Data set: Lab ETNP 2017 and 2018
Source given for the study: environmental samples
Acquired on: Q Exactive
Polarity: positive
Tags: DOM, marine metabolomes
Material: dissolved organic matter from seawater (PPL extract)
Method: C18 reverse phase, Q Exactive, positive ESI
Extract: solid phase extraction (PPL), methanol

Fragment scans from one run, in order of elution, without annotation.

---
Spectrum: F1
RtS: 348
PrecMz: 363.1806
MZ: [171.117,243.138,257.117,299.128,299.164,317.139,327.160,345.134,345.171,363.183]
int: [51.8,50.3,50.7,78.0,70.9,69.9,64.7,95.0,96.4,100.0]

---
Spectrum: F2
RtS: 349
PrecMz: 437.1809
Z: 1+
MZ: [117.055,253.123,313.144,327.160,355.155,359.150,373.167,391.178,401.157,419.170]
int: [70.5,53.9,76.9,52.4,64.0,63.7,85.7,50.5,65.0,100.0]

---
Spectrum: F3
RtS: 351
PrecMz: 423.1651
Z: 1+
MZ: [229.123,299.128,313.144,341.176,345.134,359.150,377.158,387.137,405.148,423.163]
int: [38.0,44.7,39.7,39.4,36.6,56.7,38.2,35.3,53.1,100.0]

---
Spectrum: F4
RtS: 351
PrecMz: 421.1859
MZ: [283.134,297.149,311.165,315.160,339.159,357.171,375.185,385.165,403.178,421.191]
int: [32.8,38.9,37.4,36.6,42.8,60.3,38.1,45.9,67.1,100.0]

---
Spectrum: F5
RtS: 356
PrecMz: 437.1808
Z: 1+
MZ: [253.123,313.144,341.139,355.155,359.150,373.166,391.174,401.155,419.171,437.186]
int: [37.6,46.8,35.3,46.1,37.7,60.3,39.9,47.8,61.9,100.0]

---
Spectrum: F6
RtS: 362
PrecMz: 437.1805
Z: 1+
MZ: [119.086,267.138,271.134,313.144,327.159,341.140,355.154,373.166,401.154,419.168]
int: [75.0,73.8,70.4,95.3,90.0,90.9,84.4,100.0,77.1,92.0]

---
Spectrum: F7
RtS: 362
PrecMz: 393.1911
MZ: [241.123,301.144,315.160,329.139,329.176,347.150,357.171,375.144,375.183,393.196]
int: [62.0,62.4,58.3,82.9,76.7,79.7,62.5,100.0,77.5,91.3]

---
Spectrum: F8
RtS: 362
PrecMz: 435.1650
MZ: [211.112,311.128,353.176,371.146,371.189,389.152,399.185,417.154,417.202,435.160]
int: [21.0,23.6,23.6,21.5,30.2,21.4,23.0,26.4,31.2,100.0]

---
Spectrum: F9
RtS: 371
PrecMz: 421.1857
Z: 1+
MZ: [269.153,297.149,311.165,325.144,339.159,343.155,357.171,385.163,403.177,421.189]
int: [29.4,30.1,31.8,26.0,31.8,31.4,59.5,41.1,56.1,100.0]

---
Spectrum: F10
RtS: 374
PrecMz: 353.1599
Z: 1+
MZ: [187.112,229.123,247.133,271.133,275.128,289.144,307.155,317.139,335.150,353.157]
int: [55.0,69.3,54.7,66.4,68.8,100.0,68.8,71.7,97.4,58.6]

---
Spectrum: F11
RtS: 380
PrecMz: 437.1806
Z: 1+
MZ: [109.065,211.111,271.133,313.144,327.160,341.138,373.165,401.154,419.164,437.184]
int: [41.8,39.9,41.2,59.4,42.2,47.9,55.0,54.2,54.5,100.0]

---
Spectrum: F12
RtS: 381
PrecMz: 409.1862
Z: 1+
MZ: [215.107,285.148,299.128,299.165,313.144,327.159,331.155,345.170,373.165,391.176]
int: [55.0,69.0,54.0,60.0,74.4,82.8,68.5,98.8,79.2,100.0]

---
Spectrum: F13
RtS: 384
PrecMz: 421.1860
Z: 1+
MZ: [107.085,283.133,311.165,315.160,339.160,343.154,357.170,375.182,385.162,403.176]
int: [56.0,60.7,60.1,61.5,80.8,72.5,100.0,59.9,85.8,92.0]

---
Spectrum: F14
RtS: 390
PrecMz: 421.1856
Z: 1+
MZ: [241.123,269.154,297.149,311.165,339.160,343.154,357.170,375.181,385.163,403.174]
int: [51.4,59.7,67.4,49.1,53.5,62.1,90.6,60.2,79.0,100.0]

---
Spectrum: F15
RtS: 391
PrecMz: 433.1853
MZ: [109.065,119.086,159.081,309.148,337.144,355.155,369.168,387.182,397.159,415.172]
int: [41.5,39.7,44.2,55.0,38.1,39.6,51.5,45.5,51.0,100.0]

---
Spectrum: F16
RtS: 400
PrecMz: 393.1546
MZ: [241.123,269.154,311.164,315.123,315.160,329.175,347.186,357.170,375.143,375.181]
int: [52.2,67.5,56.7,49.6,77.9,83.9,55.8,75.5,63.3,100.0]

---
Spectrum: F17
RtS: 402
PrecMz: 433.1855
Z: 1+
MZ: [119.085,323.165,337.144,351.161,369.168,369.210,387.178,397.158,415.171,433.190]
int: [23.8,18.6,18.9,18.8,28.7,18.4,20.1,24.8,38.4,100.0]

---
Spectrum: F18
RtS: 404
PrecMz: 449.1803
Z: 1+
MZ: [119.085,121.101,145.101,173.096,241.123,385.206,413.200,431.157,431.209,449.178]
int: [18.1,17.5,16.5,16.4,16.5,20.2,23.9,17.7,20.3,100.0]

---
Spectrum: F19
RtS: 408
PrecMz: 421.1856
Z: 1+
MZ: [119.086,255.139,297.149,311.164,339.160,343.155,357.169,375.180,403.173,421.191]
int: [33.8,32.3,34.7,35.2,36.6,33.3,49.1,36.7,61.2,100.0]

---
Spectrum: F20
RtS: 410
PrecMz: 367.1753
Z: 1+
MZ: [187.112,243.138,271.133,285.149,289.144,303.159,317.139,331.154,349.165,367.178]
int: [56.2,77.8,67.5,61.6,72.5,95.0,56.0,60.4,100.0,59.7]

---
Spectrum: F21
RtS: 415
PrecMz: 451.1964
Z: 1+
MZ: [109.065,119.086,135.080,157.101,159.080,171.117,177.091,327.159,355.155,433.178]
int: [81.8,79.1,71.3,67.7,71.9,72.4,70.3,97.5,79.1,100.0]

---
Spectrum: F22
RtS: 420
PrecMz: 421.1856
MZ: [119.086,283.133,297.149,325.144,343.154,357.170,375.180,385.161,403.170,421.189]
int: [23.9,26.8,31.5,26.7,23.1,35.7,30.8,23.8,40.9,100.0]

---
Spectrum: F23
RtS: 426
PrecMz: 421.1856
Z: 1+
MZ: [107.086,119.086,255.138,297.149,329.176,343.154,357.170,375.180,403.171,421.189]
int: [28.7,29.6,29.0,29.1,25.5,29.6,33.4,33.3,42.7,100.0]

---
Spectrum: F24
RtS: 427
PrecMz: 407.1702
MZ: [255.138,283.166,329.138,329.176,343.190,371.187,375.142,389.151,389.203,407.167]
int: [28.2,24.2,24.4,24.1,31.0,34.3,28.5,33.0,39.2,100.0]

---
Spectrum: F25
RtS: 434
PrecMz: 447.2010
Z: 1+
MZ: [109.065,119.086,145.101,159.117,323.165,369.170,383.185,401.197,411.175,429.184]
int: [69.1,64.9,62.6,68.0,63.4,70.2,72.7,69.7,89.0,100.0]

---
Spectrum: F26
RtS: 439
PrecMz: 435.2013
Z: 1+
MZ: [119.085,133.101,157.101,183.116,297.149,329.175,339.159,357.172,371.186,417.187]
int: [70.9,66.4,61.6,61.6,74.1,62.0,65.6,71.8,88.6,100.0]

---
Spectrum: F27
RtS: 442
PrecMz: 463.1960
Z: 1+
MZ: [107.085,109.065,123.080,133.101,135.080,145.101,161.096,173.096,445.226,463.201]
int: [25.8,30.0,25.0,26.7,29.7,30.5,24.2,21.1,23.3,100.0]

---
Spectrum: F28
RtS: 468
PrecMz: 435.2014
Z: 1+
MZ: [107.086,109.065,119.085,133.101,135.081,297.149,339.160,357.170,371.186,417.187]
int: [36.3,41.7,37.6,49.3,37.0,36.6,38.7,56.1,49.5,100.0]

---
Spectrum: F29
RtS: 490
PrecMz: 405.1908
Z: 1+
MZ: [121.101,267.138,281.154,285.149,299.164,327.159,359.186,387.176,387.226,405.193]
int: [22.1,21.1,25.9,21.2,26.0,26.6,22.8,43.1,23.3,100.0]

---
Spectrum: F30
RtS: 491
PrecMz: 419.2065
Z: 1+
MZ: [107.085,119.086,133.101,145.101,157.102,197.133,295.169,341.175,355.191,401.193]
int: [69.3,65.4,64.5,60.2,56.7,60.9,65.0,68.3,76.3,100.0]

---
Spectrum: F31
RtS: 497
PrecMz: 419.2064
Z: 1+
MZ: [107.086,119.086,121.101,133.101,157.101,159.117,323.164,355.190,383.184,401.194]
int: [58.8,65.6,61.7,62.1,53.0,52.2,56.3,79.8,59.8,100.0]

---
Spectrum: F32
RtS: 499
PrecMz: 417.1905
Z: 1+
MZ: [107.085,119.086,157.102,165.092,169.102,325.180,339.159,399.172,399.223,417.188]
int: [13.0,12.4,11.5,11.6,11.7,11.8,12.5,16.8,19.4,100.0]

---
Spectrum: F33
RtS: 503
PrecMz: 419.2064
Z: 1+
MZ: [95.086,109.065,119.086,121.101,133.101,135.080,281.153,341.175,373.201,401.192]
int: [77.5,68.1,66.6,72.9,82.6,69.9,72.5,70.6,81.7,100.0]

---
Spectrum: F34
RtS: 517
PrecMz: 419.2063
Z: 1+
MZ: [107.086,119.086,121.101,133.101,145.101,147.081,197.133,295.170,401.190,419.211]
int: [25.0,23.7,19.4,18.8,18.5,20.9,18.7,18.9,29.0,100.0]

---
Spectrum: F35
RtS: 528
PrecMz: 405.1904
MZ: [81.070,107.086,109.065,135.080,159.117,299.164,327.159,341.212,387.221,405.188]
int: [16.1,17.0,17.2,18.0,16.1,16.5,16.8,17.0,25.9,100.0]

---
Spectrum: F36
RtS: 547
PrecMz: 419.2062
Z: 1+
MZ: [93.070,107.086,119.086,121.101,135.080,173.096,334.216,378.204,387.181,419.210]
int: [19.0,20.1,23.1,22.2,19.3,21.0,27.3,39.5,19.6,100.0]

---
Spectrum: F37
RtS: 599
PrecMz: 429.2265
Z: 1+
MZ: [81.070,95.085,107.086,119.086,121.101,133.101,145.101,171.117,411.216,429.230]
int: [14.5,16.0,15.6,13.6,21.7,14.0,17.3,17.3,13.1,100.0]

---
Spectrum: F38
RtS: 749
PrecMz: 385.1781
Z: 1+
MZ: [123.042,160.888,197.078,324.326,385.179]
int: [12.3,4.4,5.1,22.3,100.0]

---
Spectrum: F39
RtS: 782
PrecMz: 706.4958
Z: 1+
MZ: [236.132,327.078,383.140,439.203,495.266,535.094,549.486,551.329,607.392,663.454]
int: [2.0,12.2,25.7,54.3,100.0,2.1,2.2,47.4,54.4,35.1]

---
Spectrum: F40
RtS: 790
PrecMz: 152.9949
MZ: [88.004,88.952,89.002,98.007,100.014,111.968,112.018,117.959,129.979,135.970]
int: [16.8,17.1,100.0,50.4,32.8,75.4,43.3,30.1,35.2,17.4]

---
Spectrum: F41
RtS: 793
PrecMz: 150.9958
MZ: [77.999,87.004,96.009,99.014,100.024,110.020,113.964,128.019,131.974]
int: [12.3,100.0,7.5,5.4,2.4,15.3,55.8,4.3,30.7]
